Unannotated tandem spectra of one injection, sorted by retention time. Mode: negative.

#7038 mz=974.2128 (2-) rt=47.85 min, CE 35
# mass, Height [%]
325.230, 100
605.425, 76

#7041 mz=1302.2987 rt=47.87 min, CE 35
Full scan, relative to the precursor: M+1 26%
# mass, Height [%]
993.984, 100

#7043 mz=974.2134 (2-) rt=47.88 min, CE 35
# mass, Height [%]
607.173, 84
625.485, 17
844.431, 100
853.843, 36
956.207, 38

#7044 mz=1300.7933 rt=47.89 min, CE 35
# mass, Height [%]
473.391, 2
474.307, 2
563.006, 2
564.423, 2
605.222, 100
606.314, 82
648.770, 6
649.772, 4
1211.267, 7
1212.078, 17
1254.476, 3
1255.287, 4
1255.951, 23

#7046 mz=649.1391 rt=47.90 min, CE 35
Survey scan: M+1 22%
# mass, Height [%]
416.371, 3
438.176, 3
523.355, 3
571.478, 2
605.308, 16
606.677, 22
607.362, 100
615.111, 4
615.728, 2
633.267, 7

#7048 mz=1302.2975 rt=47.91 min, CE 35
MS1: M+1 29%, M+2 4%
# mass, Height [%]
1274.202, 100
1282.279, 51

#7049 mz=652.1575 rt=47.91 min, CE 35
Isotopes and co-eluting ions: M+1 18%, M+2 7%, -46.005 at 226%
# mass, Height [%]
339.319, 18
361.270, 3
457.681, 5
519.754, 9
537.180, 15
606.535, 28
608.175, 100
615.299, 2
634.270, 4

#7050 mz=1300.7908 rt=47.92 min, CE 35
# mass, Height [%]
473.078, 2
563.369, 2
564.262, 2
605.246, 100
606.295, 92
648.854, 8
649.861, 5
1211.278, 6
1211.974, 16
1213.530, 1
1255.814, 19

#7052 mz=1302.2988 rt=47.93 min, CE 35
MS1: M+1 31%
# mass, Height [%]
663.933, 48
1275.828, 100
1279.452, 43

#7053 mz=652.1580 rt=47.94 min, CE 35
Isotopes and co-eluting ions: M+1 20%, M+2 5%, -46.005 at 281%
# mass, Height [%]
411.199, 31
455.173, 16
519.388, 11
590.519, 42
592.648, 19
605.923, 38
606.552, 24
607.728, 65
608.449, 100
616.445, 9

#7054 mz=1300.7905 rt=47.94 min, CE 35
# mass, Height [%]
455.466, 1
473.099, 1
563.194, 4
564.124, 2
605.219, 100
606.186, 88
648.883, 10
649.959, 4
1211.168, 4
1211.949, 16
1214.555, 1
1255.172, 7
1256.034, 11

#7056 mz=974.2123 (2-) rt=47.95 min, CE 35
# mass, Height [%]
325.300, 100
326.437, 73
606.271, 24
959.597, 26
976.150, 45

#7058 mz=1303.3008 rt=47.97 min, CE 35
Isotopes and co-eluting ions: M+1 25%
# mass, Height [%]
481.422, 100

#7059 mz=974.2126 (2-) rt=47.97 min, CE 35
# mass, Height [%]
885.443, 100

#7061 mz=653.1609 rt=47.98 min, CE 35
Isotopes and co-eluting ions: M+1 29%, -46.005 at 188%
# mass, Height [%]
418.677, 55
435.365, 37
456.262, 41
489.352, 29
491.231, 47
521.650, 36
531.411, 16
574.964, 68
579.659, 11
593.499, 60
609.351, 100
617.459, 29

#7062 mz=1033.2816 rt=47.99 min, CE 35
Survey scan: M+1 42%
# mass, Height [%]
649.092, 5
1013.034, 100
1013.964, 2

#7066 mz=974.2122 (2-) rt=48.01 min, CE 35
# mass, Height [%]
325.492, 51
457.096, 92
604.966, 90
607.482, 40
625.640, 15
799.046, 100
813.584, 49
931.515, 42

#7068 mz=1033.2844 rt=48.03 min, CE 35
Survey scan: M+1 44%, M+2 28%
# mass, Height [%]
821.038, 2
859.631, 3
1013.077, 100
1014.410, 7
1015.890, 8

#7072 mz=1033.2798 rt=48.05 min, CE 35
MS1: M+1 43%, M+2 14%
# mass, Height [%]
486.060, 3
840.222, 16
957.496, 6
982.718, 3
989.348, 5
1013.076, 100
1014.291, 4
1015.061, 12

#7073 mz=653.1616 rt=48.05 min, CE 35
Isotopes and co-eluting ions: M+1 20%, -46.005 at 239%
# mass, Height [%]
287.177, 44
331.388, 56
477.483, 49
491.417, 22
504.946, 19
521.382, 21
532.502, 20
593.401, 53
609.345, 100
611.402, 27
615.402, 21
617.530, 38
634.310, 17
635.385, 46

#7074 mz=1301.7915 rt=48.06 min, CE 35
# mass, Height [%]
473.843, 10
605.481, 58
606.286, 83
607.354, 100
1212.104, 30
1212.885, 5
1214.894, 18
1257.161, 26
1282.981, 22

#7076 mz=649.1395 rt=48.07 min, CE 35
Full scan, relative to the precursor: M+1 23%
# mass, Height [%]
605.218, 100

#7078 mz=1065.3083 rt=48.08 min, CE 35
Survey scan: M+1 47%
# mass, Height [%]
871.389, 95
879.691, 100
1047.437, 78

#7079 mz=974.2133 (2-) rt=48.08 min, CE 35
# mass, Height [%]
325.562, 100
326.360, 24
386.211, 37
608.530, 48
626.477, 35
709.484, 54
904.914, 17
932.923, 13

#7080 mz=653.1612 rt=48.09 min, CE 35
# mass, Height [%]
449.540, 37
461.438, 47
475.222, 38
477.546, 32
521.432, 31
531.637, 73
588.509, 19
593.424, 36
607.237, 20
609.480, 52
616.128, 21
617.472, 35
634.298, 79
635.533, 100

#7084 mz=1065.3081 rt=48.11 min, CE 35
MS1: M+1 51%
# mass, Height [%]
1021.572, 100

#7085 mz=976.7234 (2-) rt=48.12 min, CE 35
# mass, Height [%]
325.322, 29
647.748, 67
814.560, 11
815.564, 68
959.747, 100

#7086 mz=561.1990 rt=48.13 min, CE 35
# mass, Height [%]
189.036, 14
285.070, 34
331.403, 18
343.156, 21
381.105, 4
473.374, 7
501.256, 100
517.156, 53
543.756, 23

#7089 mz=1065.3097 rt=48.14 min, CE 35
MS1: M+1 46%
# mass, Height [%]
307.244, 30
605.468, 95
647.588, 82
1021.459, 45
1047.861, 100

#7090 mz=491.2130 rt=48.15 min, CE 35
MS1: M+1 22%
# mass, Height [%]
159.103, 6
173.000, 7
174.961, 42
286.062, 7
315.291, 14
335.111, 28
337.381, 8
373.211, 24
411.458, 9
429.211, 14
431.379, 52
448.415, 7
455.088, 8
473.238, 100

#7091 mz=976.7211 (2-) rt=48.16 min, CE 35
# mass, Height [%]
325.323, 32
441.185, 81
491.356, 58
800.399, 47
916.217, 17
932.779, 100

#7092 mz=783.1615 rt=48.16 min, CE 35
# mass, Height [%]
547.252, 38
592.768, 100
607.802, 56
645.398, 43
694.172, 58
738.584, 45
746.535, 58
750.694, 29
764.725, 37
765.331, 50

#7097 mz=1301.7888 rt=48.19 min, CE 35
# mass, Height [%]
605.257, 100
1213.101, 89

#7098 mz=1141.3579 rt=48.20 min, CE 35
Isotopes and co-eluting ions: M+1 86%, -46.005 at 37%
# mass, Height [%]
713.422, 46
909.692, 75
964.638, 100
965.339, 52

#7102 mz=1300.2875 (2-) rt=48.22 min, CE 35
# mass, Height [%]
1254.548, 100

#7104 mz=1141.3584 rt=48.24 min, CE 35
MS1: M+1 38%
# mass, Height [%]
999.354, 42
1008.854, 58
1011.857, 100
1123.548, 94

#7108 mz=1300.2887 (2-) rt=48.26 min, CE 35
# mass, Height [%]
473.453, 10
605.322, 100
648.809, 17
1210.938, 13

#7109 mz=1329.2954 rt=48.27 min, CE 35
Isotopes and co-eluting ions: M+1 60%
# mass, Height [%]
678.495, 61
1008.312, 100
1187.351, 50
1293.897, 68

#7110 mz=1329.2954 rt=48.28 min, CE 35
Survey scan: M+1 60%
# mass, Height [%]
605.340, 74
635.355, 100
678.043, 22
679.090, 14
843.493, 9
1147.784, 7
1150.454, 10
1167.232, 14
1238.897, 7
1240.919, 25
1284.995, 57
1305.908, 21

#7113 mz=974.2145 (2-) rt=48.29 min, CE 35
# mass, Height [%]
401.073, 84
447.419, 71
466.430, 43
617.565, 47
650.458, 50
661.511, 100
779.389, 92
842.635, 74
883.877, 83
884.723, 50
928.891, 43
929.620, 47
930.262, 66
942.645, 57

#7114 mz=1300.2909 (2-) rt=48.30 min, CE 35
# mass, Height [%]
563.307, 6
605.286, 100
648.852, 15
948.918, 4
1211.277, 3
1214.131, 2
1236.667, 8
1255.025, 28

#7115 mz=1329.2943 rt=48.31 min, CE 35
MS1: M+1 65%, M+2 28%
# mass, Height [%]
1283.291, 100

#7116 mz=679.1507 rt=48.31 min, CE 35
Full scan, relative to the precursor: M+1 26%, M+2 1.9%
# mass, Height [%]
237.280, 1
617.349, 4
619.670, 1
635.334, 100
661.442, 3

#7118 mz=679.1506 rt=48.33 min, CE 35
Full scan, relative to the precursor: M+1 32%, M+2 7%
# mass, Height [%]
403.467, 21
413.291, 16
485.764, 27
502.469, 54
503.602, 49
520.341, 28
595.261, 30
625.053, 26
634.310, 21
635.326, 100
643.570, 53
646.451, 25
660.581, 39
661.492, 52

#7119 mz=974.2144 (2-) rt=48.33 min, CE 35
# mass, Height [%]
386.087, 62
447.565, 32
457.384, 28
505.216, 29
535.495, 40
605.359, 31
636.501, 47
662.524, 32
671.588, 33
884.387, 29
920.625, 38
929.987, 100
956.251, 34
957.489, 37

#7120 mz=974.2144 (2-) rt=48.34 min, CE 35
# mass, Height [%]
427.419, 4
473.398, 5
563.493, 6
579.902, 6
605.271, 99
648.718, 24
728.273, 7
746.403, 4
768.251, 6
782.599, 4
815.409, 6
930.117, 15
1255.195, 6
1299.024, 100

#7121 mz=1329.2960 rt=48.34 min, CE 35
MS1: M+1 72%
# mass, Height [%]
836.759, 59
907.058, 100

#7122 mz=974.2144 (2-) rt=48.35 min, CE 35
# mass, Height [%]
509.358, 12
573.154, 13
605.290, 100
606.356, 18
633.482, 24
648.826, 14
813.427, 15
930.341, 20
945.361, 13
956.993, 29
957.783, 33
1255.447, 16
1298.849, 44
1299.815, 22

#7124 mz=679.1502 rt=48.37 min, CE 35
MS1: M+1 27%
# mass, Height [%]
619.626, 2
635.288, 100

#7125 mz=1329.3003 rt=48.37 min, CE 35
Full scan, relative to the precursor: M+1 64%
# mass, Height [%]
635.482, 100
1285.909, 40

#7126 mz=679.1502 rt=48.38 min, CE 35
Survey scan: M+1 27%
# mass, Height [%]
636.301, 100
661.374, 2

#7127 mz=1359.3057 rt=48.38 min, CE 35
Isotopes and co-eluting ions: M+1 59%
# mass, Height [%]
1239.284, 15
1314.461, 22
1344.197, 100

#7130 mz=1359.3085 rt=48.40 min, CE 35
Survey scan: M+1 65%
# mass, Height [%]
1118.648, 100

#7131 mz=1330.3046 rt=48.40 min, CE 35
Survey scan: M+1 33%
# mass, Height [%]
605.239, 74
635.286, 100
678.703, 4
843.439, 5
844.052, 5
1240.300, 15
1243.343, 2
1284.965, 16

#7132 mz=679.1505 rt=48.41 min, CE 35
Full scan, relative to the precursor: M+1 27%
# mass, Height [%]
306.112, 5
340.989, 11
484.971, 13
503.521, 9
555.272, 7
588.207, 6
599.546, 3
619.023, 4
636.362, 67
643.670, 10
647.242, 10
648.190, 9
661.520, 100
662.668, 6

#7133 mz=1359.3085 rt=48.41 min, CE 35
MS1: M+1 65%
# mass, Height [%]
635.229, 100
678.736, 19
1270.913, 36
1314.841, 7

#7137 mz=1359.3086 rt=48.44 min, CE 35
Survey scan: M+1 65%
# mass, Height [%]
635.190, 51
1270.729, 100

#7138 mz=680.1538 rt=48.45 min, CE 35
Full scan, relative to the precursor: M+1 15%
# mass, Height [%]
339.351, 3
502.864, 2
508.959, 4
522.575, 2
556.319, 3
562.730, 3
619.390, 5
620.118, 5
636.290, 100
644.423, 4
648.590, 2
650.608, 2
661.324, 13
662.206, 3

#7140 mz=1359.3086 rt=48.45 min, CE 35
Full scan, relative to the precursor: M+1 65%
# mass, Height [%]
489.085, 1
503.168, 3
593.196, 2
594.186, 6
635.299, 100
636.283, 81
678.306, 4
679.073, 7
679.957, 11
1271.908, 18
1315.582, 19

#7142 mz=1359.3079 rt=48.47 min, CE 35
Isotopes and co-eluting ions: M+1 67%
# mass, Height [%]
635.281, 100
678.927, 33
910.922, 4
998.221, 2
1314.648, 23
1341.302, 15

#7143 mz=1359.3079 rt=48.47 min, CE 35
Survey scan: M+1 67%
# mass, Height [%]
474.033, 2
489.418, 2
504.279, 2
576.059, 2
635.292, 100
636.186, 89
678.957, 10
679.889, 9
710.274, 2
1261.163, 1
1271.841, 16
1315.491, 5
1316.176, 4
1342.482, 3

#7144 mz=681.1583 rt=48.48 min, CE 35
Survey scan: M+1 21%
# mass, Height [%]
505.444, 2
635.388, 9
636.280, 56
637.231, 100
642.192, 1
662.800, 4
663.517, 2

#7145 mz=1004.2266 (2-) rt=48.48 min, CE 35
# mass, Height [%]
502.380, 7
661.657, 9
665.650, 6
679.682, 6
805.420, 10
827.466, 100
828.572, 27
841.135, 15
865.412, 5
882.410, 5
959.508, 5
960.986, 12
971.642, 8
985.498, 19

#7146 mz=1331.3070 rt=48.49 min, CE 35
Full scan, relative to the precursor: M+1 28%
# mass, Height [%]
605.273, 5
606.619, 11
614.476, 2
636.341, 14
813.512, 9
1153.485, 6
1277.463, 3
1312.120, 100

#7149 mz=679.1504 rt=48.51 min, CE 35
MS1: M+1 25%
# mass, Height [%]
505.449, 1
635.466, 9
636.388, 46
637.302, 100
663.038, 5
664.118, 2

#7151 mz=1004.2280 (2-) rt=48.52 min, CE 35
# mass, Height [%]
499.140, 29
606.192, 75
607.398, 27
635.448, 65
680.536, 76
824.169, 33
826.521, 28
827.559, 40
828.606, 100
916.347, 31
930.006, 33
960.505, 29
972.126, 33
986.328, 78

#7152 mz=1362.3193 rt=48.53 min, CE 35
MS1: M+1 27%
# mass, Height [%]
635.608, 100

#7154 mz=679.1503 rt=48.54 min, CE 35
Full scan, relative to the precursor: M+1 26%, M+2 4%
# mass, Height [%]
635.461, 7
636.384, 30
637.324, 100
663.455, 2

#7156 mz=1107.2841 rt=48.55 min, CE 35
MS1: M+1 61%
# mass, Height [%]
424.997, 28
445.392, 43
521.473, 31
555.082, 28
605.467, 26
611.158, 32
620.372, 16
689.113, 14
759.283, 16
991.506, 17
1018.264, 25
1021.253, 84
1086.955, 100
1088.261, 78

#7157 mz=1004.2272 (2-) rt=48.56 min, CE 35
# mass, Height [%]
371.276, 5
461.944, 4
575.258, 6
591.615, 16
679.422, 8
827.522, 100
828.557, 29
841.388, 10
881.726, 6
914.068, 6
915.470, 11
917.453, 3
960.554, 8
985.619, 8

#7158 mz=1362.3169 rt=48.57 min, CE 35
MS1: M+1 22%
# mass, Height [%]
1134.803, 100
1301.968, 68

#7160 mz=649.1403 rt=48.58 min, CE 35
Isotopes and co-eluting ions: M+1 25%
# mass, Height [%]
284.059, 8
299.062, 12
315.163, 4
426.911, 5
456.878, 4
460.463, 6
471.412, 6
473.286, 6
487.332, 22
559.291, 8
605.352, 100
607.391, 10
613.230, 4
631.289, 72

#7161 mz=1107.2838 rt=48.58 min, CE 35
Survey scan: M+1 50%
# mass, Height [%]
359.011, 29
515.718, 17
605.268, 11
678.869, 10
780.330, 24
915.541, 47
927.531, 21
945.774, 26
951.347, 31
1044.778, 44
1062.478, 89
1086.138, 100
1087.041, 11
1088.684, 21

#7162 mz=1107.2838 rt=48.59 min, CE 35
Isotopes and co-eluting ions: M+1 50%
# mass, Height [%]
615.424, 14
667.276, 10
675.434, 14
775.837, 18
826.600, 14
868.559, 18
958.639, 25
1026.797, 34
1032.177, 18
1059.598, 31
1063.247, 67
1064.763, 100
1072.737, 33
1089.431, 86

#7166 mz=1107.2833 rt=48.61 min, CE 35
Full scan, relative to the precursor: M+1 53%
# mass, Height [%]
583.389, 21
678.378, 26
693.561, 51
734.202, 99
776.790, 36
822.306, 46
873.404, 28
911.276, 50
931.742, 26
944.700, 50
1020.884, 31
1027.740, 54
1087.197, 100
1087.966, 67

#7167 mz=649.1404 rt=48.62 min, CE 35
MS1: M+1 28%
# mass, Height [%]
374.912, 13
385.354, 10
440.525, 10
472.217, 33
473.348, 26
505.463, 15
524.269, 22
529.624, 13
545.145, 12
588.256, 11
605.394, 100
607.340, 9
613.496, 20
631.300, 92

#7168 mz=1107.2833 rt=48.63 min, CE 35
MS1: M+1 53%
# mass, Height [%]
457.197, 62
545.277, 28
616.300, 8
735.254, 27
798.819, 19
838.426, 63
931.871, 23
945.355, 73
970.300, 100
1064.657, 36
1071.345, 30

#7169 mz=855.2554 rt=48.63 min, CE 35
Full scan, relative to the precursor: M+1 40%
# mass, Height [%]
383.199, 100
396.276, 9
532.403, 4
643.543, 3
675.385, 3
679.355, 5
692.500, 3
706.591, 4
720.099, 3
766.385, 14
767.377, 4
795.167, 2
810.525, 7
811.221, 4

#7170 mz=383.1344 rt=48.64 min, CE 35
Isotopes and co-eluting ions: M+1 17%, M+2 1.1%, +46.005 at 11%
# mass, Height [%]
164.084, 28
179.028, 100

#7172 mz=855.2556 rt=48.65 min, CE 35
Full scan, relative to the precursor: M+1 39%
# mass, Height [%]
383.175, 100
426.403, 3
555.448, 4
587.136, 3
644.482, 3
681.449, 4
755.326, 4
766.195, 11
767.560, 3
793.458, 5
810.382, 7
811.011, 7
818.645, 3
836.680, 8

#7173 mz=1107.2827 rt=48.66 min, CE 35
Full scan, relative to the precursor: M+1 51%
# mass, Height [%]
444.950, 25
639.025, 100
714.653, 41
848.839, 97
932.715, 18
944.369, 25
979.463, 12
1064.735, 95
1088.113, 8

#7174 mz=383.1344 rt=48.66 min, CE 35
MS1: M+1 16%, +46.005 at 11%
# mass, Height [%]
163.979, 28
179.034, 100

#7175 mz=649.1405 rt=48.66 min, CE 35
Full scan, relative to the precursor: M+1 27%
# mass, Height [%]
299.168, 23
472.506, 11
473.550, 11
523.696, 15
524.456, 14
526.357, 13
566.445, 12
586.406, 13
587.963, 9
603.734, 16
605.407, 37
613.369, 18
630.350, 37
631.326, 100

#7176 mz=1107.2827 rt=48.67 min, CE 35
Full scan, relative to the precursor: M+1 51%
# mass, Height [%]
341.395, 26
615.303, 31
721.366, 14
932.736, 17
933.511, 100
1003.366, 8
1065.764, 34
1076.699, 4
1091.466, 16

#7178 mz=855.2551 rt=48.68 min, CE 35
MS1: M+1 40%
# mass, Height [%]
335.331, 5
383.218, 39
588.601, 7
629.102, 5
675.252, 11
679.404, 7
706.401, 29
724.429, 4
731.527, 7
738.332, 5
766.323, 100
794.606, 5
811.208, 12
837.542, 9

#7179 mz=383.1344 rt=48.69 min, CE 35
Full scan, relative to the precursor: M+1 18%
# mass, Height [%]
163.993, 25
179.115, 100

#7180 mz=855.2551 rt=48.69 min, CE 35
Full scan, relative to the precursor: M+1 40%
# mass, Height [%]
353.434, 12
383.160, 100
619.568, 6
635.369, 4
676.549, 7
707.546, 7
735.489, 5
767.271, 10
781.271, 5
811.685, 5
819.236, 4
836.040, 7
837.043, 8
838.447, 11

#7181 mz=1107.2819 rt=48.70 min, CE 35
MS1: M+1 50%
# mass, Height [%]
453.443, 12
632.552, 15
933.679, 62
1065.449, 100
1091.327, 13

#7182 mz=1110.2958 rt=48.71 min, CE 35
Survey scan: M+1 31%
# mass, Height [%]
595.562, 46
668.481, 26
691.521, 24
695.484, 26
727.323, 47
744.538, 13
801.728, 39
932.941, 39
933.788, 55
1065.559, 37
1066.616, 18
1091.152, 18
1092.574, 100
1093.881, 40

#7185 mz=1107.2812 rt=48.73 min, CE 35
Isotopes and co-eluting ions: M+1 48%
# mass, Height [%]
665.697, 14
677.715, 18
801.590, 13
830.918, 6
867.804, 20
933.408, 100
947.643, 12
1047.625, 8
1076.504, 5
1090.543, 16
1091.623, 21

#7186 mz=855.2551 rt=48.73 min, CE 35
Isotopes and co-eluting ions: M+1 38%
# mass, Height [%]
354.206, 41
373.254, 31
417.182, 65
441.320, 33
501.472, 28
632.166, 25
680.495, 54
681.472, 34
716.686, 76
765.715, 46
813.202, 62
815.511, 38
821.252, 30
838.770, 100

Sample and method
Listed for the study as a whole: Petroselinum crispum, blank sample
Instrument: LTQ-FT (Thermo Fisher Scientific)
Run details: tissue: shoot; organism: Petroselinum crispum; cultivar: Paramount
Study: LC-MS analysis of parsley
